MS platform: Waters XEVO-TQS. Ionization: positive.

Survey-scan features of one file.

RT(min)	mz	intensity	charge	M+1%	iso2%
5.24	349.159	1.0e7	-	-	-
5.24	349.031	9.8e6	-	-	-
5.29	268.306	2.0e7	-	-	-
5.29	140.073	9.2e6	-	-	-
5.29	362.922	8.2e6	-	-	-
5.34	485.764	2.0e7	-	-	-
5.34	487.749	1.6e7	-	-	-
5.34	133.991	1.5e7	-	-	-
5.34	180.983	1.4e7	-	-	-
5.34	180.663	1.4e7	-	-	-
5.34	362.858	9.8e6	-	-	-
5.34	388.656	9.6e6	-	-	-
5.34	460.287	9.2e6	-	-	-
5.40	178.742	2.1e7	-	-	-
5.40	487.685	2.0e7	-	-	-
5.40	181.047	1.4e7	-	-	-
5.40	181.175	1.4e7	-	-	-
5.40	402.035	9.2e6	-	-	-
5.45	181.111	1.6e7	-	-	-
5.45	388.528	1.4e7	-	-	-
5.45	181.239	1.2e7	-	-	-
5.45	180.599	1.2e7	-	-	-
5.45	459.903	1.1e7	-	-	-
5.45	798.895	1.1e7	-	-	-
5.45	161.841	9.9e6	-	-	-
5.50	356.777	1.2e7	-	-	-
5.50	401.971	1.2e7	-	-	-
5.50	542.286	1.1e7	-	-	-
5.50	139.881	1.0e7	-	-	-
5.50	542.222	9.7e6	-	-	-
5.50	356.457	9.3e6	-	-	-
5.55	362.730	1.4e7	-	-	-
5.55	609.881	1.3e7	-	-	-
5.55	686.883	1.0e7	-	-	-
5.55	798.447	9.7e6	-	-	-
5.55	542.542	9.4e6	-	-	-
5.61	798.767	1.1e7	-	-	-
5.61	140.201	9.7e6	-	-	-
5.61	570.387	9.5e6	-	-	-
5.61	140.137	9.3e6	-	-	-
5.61	348.903	8.7e6	-	-	-
5.66	180.727	1.1e7	-	-	-
5.66	460.159	9.9e6	-	-	-
5.66	799.279	9.0e6	-	-	-
5.71	686.371	1.2e7	-	-	-
5.71	542.414	1.0e7	-	-	-
5.71	609.497	9.0e6	-	-	-
5.76	759.787	2.1e7	-	-	-
5.76	303.644	1.9e7	-	-	-
5.76	178.678	1.9e7	-	-	-
5.76	358.569	1.6e7	-	-	-
5.76	358.633	1.5e7	-	-	-
5.76	180.855	1.5e7	-	-	-
5.76	239.818	1.0e7	-	-	-
5.76	162.161	9.6e6	-	-	-
5.82	358.761	1.6e7	-	-	-
5.87	267.474	1.6e7	-	-	-
5.87	356.841	1.4e7	-	-	-
5.92	402.099	1.2e7	-	-	-
5.92	686.435	1.1e7	-	-	-
5.92	460.352	1.0e7	-	-	-
5.98	387.888	1.6e7	-	-	-
5.98	683.362	1.1e7	-	-	-
5.98	388.656	1.1e7	-	-	-
5.98	761.003	1.1e7	-	-	-
5.98	140.009	1.1e7	-	-	-
5.98	622.042	1.0e7	-	-	-
5.98	610.265	9.3e6	-	-	-
6.03	356.713	1.3e7	-	-	-
6.03	388.592	1.3e7	-	-	-
6.03	799.087	1.1e7	-	-	-
6.03	181.303	1.0e7	-	-	-
6.03	401.907	9.4e6	-	-	-
6.08	144.939	1.7e7	-	-	-
6.08	358.377	1.7e7	-	-	-
6.08	358.441	1.5e7	-	-	-
6.08	359.082	1.3e7	-	-	-
6.08	356.585	1.2e7	-	-	-
6.08	358.313	1.2e7	-	-	-
6.08	609.817	1.2e7	-	-	-
6.08	356.905	1.2e7	-	-	-
6.08	357.097	1.2e7	-	-	-
6.08	761.067	1.1e7	-	-	-
6.08	359.146	1.1e7	-	-	-
6.08	542.350	1.1e7	-	-	-
6.08	798.511	1.0e7	-	-	-
6.08	542.222	1.0e7	-	-	-
6.13	267.602	2.1e7	-	-	-
6.13	831.922	1.8e7	-	-	-
6.13	358.953	1.8e7	-	-	-
6.13	358.825	1.7e7	-	-	-
6.13	144.811	1.7e7	-	-	-
6.13	358.697	1.6e7	-	-	-
6.13	358.890	1.6e7	-	-	-
6.13	144.875	1.5e7	-	-	-
6.13	145.003	1.5e7	-	-	-
6.13	832.370	1.4e7	-	-	-
6.13	832.626	1.4e7	-	-	-
6.13	357.033	1.4e7	-	-	-
6.13	833.074	1.3e7	-	-	-
6.13	760.619	1.3e7	-	-	-
6.13	833.330	1.3e7	-	-	-
6.13	833.586	1.3e7	-	-	-
6.13	833.458	1.3e7	-	-	-
6.13	144.683	1.2e7	-	-	-
6.13	833.138	1.2e7	-	-	-
6.13	833.650	1.2e7	-	-	-
6.13	487.813	1.2e7	-	-	-
6.13	833.266	1.2e7	-	-	-
6.19	832.114	1.6e7	-	-	-
6.19	145.067	1.6e7	-	-	-
6.19	359.018	1.4e7	-	-	-
6.19	356.649	1.4e7	-	-	-
6.19	270.290	1.3e7	-	-	-
6.19	145.195	1.3e7	-	-	-
6.19	686.307	1.3e7	-	-	-
6.19	757.355	1.3e7	-	-	-
6.19	267.410	1.2e7	-	-	-
6.19	445.821	1.0e7	-	-	-
6.24	686.179	1.7e7	-	-	-
6.24	145.131	1.4e7	-	-	-
6.24	578.004	1.4e7	-	-	-
6.24	387.824	1.3e7	-	-	-
6.24	356.969	1.3e7	-	-	-
6.24	250.957	1.3e7	-	-	-
6.24	609.753	1.2e7	-	-	-
6.24	542.158	1.2e7	-	-	-
6.24	610.201	1.1e7	-	-	-
6.24	341.797	1.1e7	-	-	-
6.29	685.795	1.7e7	-	-	-
6.29	831.666	1.5e7	-	-	-
6.29	180.919	1.4e7	-	-	-
6.29	831.538	1.4e7	-	-	-
6.29	250.893	1.3e7	-	-	-
6.29	252.621	1.2e7	-	-	-
6.29	831.474	1.2e7	-	-	-
6.29	178.550	1.2e7	-	-	-
6.29	356.521	1.2e7	-	-	-
6.29	253.133	1.1e7	-	-	-
6.29	445.885	1.1e7	-	-	-
6.29	798.703	1.1e7	-	-	-
6.29	799.023	1.1e7	-	-	-
6.29	834.098	1.0e7	-	-	-
6.29	834.162	9.7e6	-	-	-
6.34	685.475	1.7e7	-	-	-
6.34	250.829	1.6e7	-	-	-
6.34	402.227	1.3e7	-	-	-
6.34	402.291	1.3e7	-	-	-
6.34	609.689	1.2e7	-	-	-
6.34	760.683	1.2e7	-	-	-
6.34	621.786	1.1e7	-	-	-
6.34	445.949	1.1e7	-	-	-
6.34	798.831	1.0e7	-	-	-
6.34	341.669	1.0e7	-	-	-
6.40	832.562	1.5e7	-	-	-
6.40	832.242	1.5e7	-	-	-
6.40	832.690	1.4e7	-	-	-
6.40	253.005	1.4e7	-	-	-
6.40	760.491	1.4e7	-	-	-
6.40	760.875	1.3e7	-	-	-
6.40	610.009	1.2e7	-	-	-
6.40	609.561	1.1e7	-	-	-
6.45	759.403	2.0e7	-	-	-
6.45	831.730	1.7e7	-	-	-
6.45	831.794	1.7e7	-	-	-
6.45	833.010	1.5e7	-	-	-
6.45	250.765	1.5e7	-	-	-
6.45	831.602	1.5e7	-	-	-
6.45	832.754	1.4e7	-	-	-
6.45	833.778	1.4e7	-	-	-
6.45	832.818	1.4e7	-	-	-
6.45	252.941	1.3e7	-	-	-
6.45	833.714	1.2e7	-	-	-
6.45	610.137	1.2e7	-	-	-
6.45	833.522	1.2e7	-	-	-
6.45	834.034	1.2e7	-	-	-
6.45	833.906	1.1e7	-	-	-
6.45	833.970	1.1e7	-	-	-
6.45	798.639	1.1e7	-	-	-
6.50	759.531	2.0e7	-	-	-
6.50	757.419	1.9e7	-	-	-
6.50	831.858	1.9e7	-	-	-
6.50	831.986	1.7e7	-	-	-
6.50	685.603	1.6e7	-	-	-
6.50	686.115	1.6e7	-	-	-
6.50	832.306	1.6e7	-	-	-
6.50	832.498	1.5e7	-	-	-
6.50	686.243	1.5e7	-	-	-
6.50	832.946	1.4e7	-	-	-
6.50	251.021	1.4e7	-	-	-
6.50	251.085	1.4e7	-	-	-
6.50	252.813	1.4e7	-	-	-
6.50	832.882	1.3e7	-	-	-
6.50	610.073	1.2e7	-	-	-
6.50	250.573	1.2e7	-	-	-
6.50	402.419	1.1e7	-	-	-
6.50	761.195	1.1e7	-	-	-
6.50	798.575	1.1e7	-	-	-
6.50	622.426	1.1e7	-	-	-
6.50	666.144	1.0e7	-	-	-
6.56	759.595	2.1e7	-	-	-
6.56	759.467	2.0e7	-	-	-
6.56	832.050	1.7e7	-	-	-
6.56	832.434	1.7e7	-	-	-
6.56	252.685	1.3e7	-	-	-
6.56	760.811	1.3e7	-	-	-
6.56	833.202	1.3e7	-	-	-
6.56	761.003	1.3e7	-	-	-
6.56	490.309	1.2e7	-	-	-
6.56	251.149	1.2e7	-	-	-
6.56	252.749	1.2e7	-	-	-
6.56	533.901	1.2e7	-	-	-
6.56	833.394	1.2e7	-	-	-
6.56	609.625	1.1e7	-	-	-
6.56	341.477	1.0e7	-	-	-
6.56	305.692	1.0e7	-	-	-
6.61	759.275	2.1e7	-	-	-
6.61	832.178	1.5e7	-	-	-
6.61	609.945	1.3e7	-	-	-
6.61	253.069	1.3e7	-	-	-
6.61	402.035	1.3e7	-	-	-
6.61	489.861	1.2e7	-	-	-
6.61	490.373	1.0e7	-	-	-
6.66	388.016	1.8e7	-	-	-
6.66	760.747	1.2e7	-	-	-
6.66	489.925	1.1e7	-	-	-
6.66	490.437	1.1e7	-	-	-
6.66	162.161	1.1e7	-	-	-
6.71	621.850	1.0e7	-	-	-
6.77	610.393	9.8e6	-	-	-
6.82	163.313	2.1e7	-	-	-
6.82	274.964	1.6e7	-	-	-
6.82	275.028	1.5e7	-	-	-
6.82	197.821	1.2e7	-	-	-
6.82	198.141	1.1e7	-	-	-
6.87	362.794	1.1e7	-	-	-
6.87	163.377	9.7e6	-	-	-
6.87	392.817	7.6e6	-	-	-
6.92	392.945	8.1e6	-	-	-
6.98	198.013	1.2e7	-	-	-
6.98	326.433	8.7e6	-	-	-
7.03	84.116	2.1e7	-	-	-
7.03	83.924	2.1e7	-	-	-
7.03	84.180	1.9e7	-	-	-
7.03	274.900	1.6e7	-	-	-
7.03	148.460	1.5e7	-	-	-
7.03	83.668	1.3e7	-	-	-
7.03	459.903	8.8e6	-	-	-
7.08	84.052	1.9e7	-	-	-
7.08	84.244	1.7e7	-	-	-
7.08	83.860	1.6e7	-	-	-
7.08	83.732	1.6e7	-	-	-
7.08	83.796	1.6e7	-	-	-
7.14	84.308	1.4e7	-	-	-
7.19	831.666	1.0e7	-	-	-
7.19	831.858	1.0e7	-	-	-
7.24	402.163	1.4e7	-	-	-
7.24	402.099	1.3e7	-	-	-
7.24	268.434	1.1e7	-	-	-
7.24	750.890	1.0e7	-	-	-
7.24	750.698	1.0e7	-	-	-
7.29	179.318	1.7e7	-	-	-
7.29	240.522	1.2e7	-	-	-
7.29	178.550	1.1e7	-	-	-
7.29	269.394	9.4e6	-	-	-
7.35	356.841	1.1e7	-	-	-
7.35	181.239	1.1e7	-	-	-
7.35	757.355	1.1e7	-	-	-
7.40	179.254	2.0e7	-	-	-
7.40	178.614	1.6e7	-	-	-
7.40	341.733	1.6e7	-	-	-
7.40	162.033	1.3e7	-	-	-
7.40	161.905	1.3e7	-	-	-
7.40	162.097	1.2e7	-	-	-
7.40	446.333	1.2e7	-	-	-
7.40	161.969	1.2e7	-	-	-
7.40	161.841	1.2e7	-	-	-
7.40	161.713	1.0e7	-	-	-
7.40	760.619	1.0e7	-	-	-
7.45	267.538	2.1e7	-	-	-
7.45	252.813	2.1e7	-	-	-
7.45	253.005	2.0e7	-	-	-
7.45	341.541	1.8e7	-	-	-
7.45	341.669	1.8e7	-	-	-
7.45	358.505	1.7e7	-	-	-
7.45	267.474	1.7e7	-	-	-
7.45	341.861	1.6e7	-	-	-
7.45	253.197	1.6e7	-	-	-
7.45	341.413	1.6e7	-	-	-
7.45	342.053	1.6e7	-	-	-
7.45	341.989	1.5e7	-	-	-
7.45	252.493	1.4e7	-	-	-
7.45	341.605	1.4e7	-	-	-
7.45	339.877	1.4e7	-	-	-
7.45	760.427	1.3e7	-	-	-
7.45	162.161	1.3e7	-	-	-
7.45	339.941	1.3e7	-	-	-
7.45	445.949	1.2e7	-	-	-
7.45	445.885	1.2e7	-	-	-
7.45	339.621	1.2e7	-	-	-
7.45	340.005	1.2e7	-	-	-
7.45	750.762	1.2e7	-	-	-
7.45	339.685	1.1e7	-	-	-
7.45	181.047	1.1e7	-	-	-
7.45	356.777	1.1e7	-	-	-
7.45	339.557	1.1e7	-	-	-
7.45	180.727	1.1e7	-	-	-
7.45	760.491	1.0e7	-	-	-
7.45	751.082	9.9e6	-	-	-
7.50	252.877	2.1e7	-	-	-
7.50	253.069	2.1e7	-	-	-
7.50	250.445	1.4e7	-	-	-
7.50	341.477	1.3e7	-	-	-
7.50	339.493	1.2e7	-	-	-
7.50	445.757	1.0e7	-	-	-
7.50	760.683	9.7e6	-	-	-
7.56	341.797	1.6e7	-	-	-
7.56	339.813	1.3e7	-	-	-
7.56	339.749	1.3e7	-	-	-
7.56	358.313	1.3e7	-	-	-
7.56	343.718	9.4e6	-	-	-
7.61	401.971	1.3e7	-	-	-
7.61	760.363	1.2e7	-	-	-
7.61	445.821	1.0e7	-	-	-
7.61	401.843	9.9e6	-	-	-
7.66	578.452	1.5e7	-	-	-
7.66	401.907	1.1e7	-	-	-
7.72	253.133	2.0e7	-	-	-
7.72	250.573	1.9e7	-	-	-
7.72	490.245	1.7e7	-	-	-
7.72	490.437	1.6e7	-	-	-
7.72	162.225	1.2e7	-	-	-
7.72	252.429	1.2e7	-	-	-
7.72	402.419	1.2e7	-	-	-
7.72	161.777	1.0e7	-	-	-
7.77	534.285	1.9e7	-	-	-
7.77	252.557	1.7e7	-	-	-
7.77	533.709	1.4e7	-	-	-
7.77	622.554	1.3e7	-	-	-
7.77	402.355	1.2e7	-	-	-
7.77	341.349	1.1e7	-	-	-
7.77	709.798	1.1e7	-	-	-
7.77	750.954	9.8e6	-	-	-
7.77	343.910	9.7e6	-	-	-
7.82	250.637	2.1e7	-	-	-
7.82	252.749	2.1e7	-	-	-
7.82	252.621	2.0e7	-	-	-
7.82	534.093	2.0e7	-	-	-
7.82	252.685	2.0e7	-	-	-
7.82	341.925	1.8e7	-	-	-
7.82	665.952	1.2e7	-	-	-
7.82	754.090	1.1e7	-	-	-
7.82	578.580	1.1e7	-	-	-
7.82	343.782	9.3e6	-	-	-
7.82	798.383	8.9e6	-	-	-
7.87	490.309	1.7e7	-	-	-
7.87	250.509	1.7e7	-	-	-
7.87	490.117	1.5e7	-	-	-
7.87	490.373	1.5e7	-	-	-
7.87	709.925	1.2e7	-	-	-
7.93	233.800	1.6e7	-	-	-
7.93	233.736	1.6e7	-	-	-
7.93	233.992	1.4e7	-	-	-
7.93	233.864	1.4e7	-	-	-
7.93	236.104	1.4e7	-	-	-
7.93	233.928	1.4e7	-	-	-
7.93	235.784	1.3e7	-	-	-
7.93	234.056	1.2e7	-	-	-
7.93	235.976	1.1e7	-	-	-
8.03	240.522	1.6e7	-	-	-
8.14	149.804	2.1e7	-	-	-
8.14	150.381	1.6e7	-	-	-
8.14	149.676	1.4e7	-	-	-
8.14	798.447	8.8e6	-	-	-
8.19	150.189	2.1e7	-	-	-
8.19	150.317	2.1e7	-	-	-
8.19	578.324	1.9e7	-	-	-
8.19	621.914	1.6e7	-	-	-
8.19	621.722	1.4e7	-	-	-
8.19	402.163	1.2e7	-	-	-
8.19	445.885	1.1e7	-	-	-
8.19	150.445	1.0e7	-	-	-
8.24	577.940	1.8e7	-	-	-
8.24	578.388	1.8e7	-	-	-
8.24	622.106	1.7e7	-	-	-
8.24	666.208	1.6e7	-	-	-
8.24	622.042	1.6e7	-	-	-
8.24	622.362	1.5e7	-	-	-
8.24	666.272	1.4e7	-	-	-
8.24	341.925	1.1e7	-	-	-
8.24	162.097	8.9e6	-	-	-
8.24	339.685	8.3e6	-	-	-
8.30	578.132	1.8e7	-	-	-
8.30	621.658	1.1e7	-	-	-
8.30	252.429	9.5e6	-	-	-
8.30	162.033	9.4e6	-	-	-
8.30	339.877	9.1e6	-	-	-
8.30	267.602	8.1e6	-	-	-
8.35	578.068	1.9e7	-	-	-
8.35	578.260	1.8e7	-	-	-
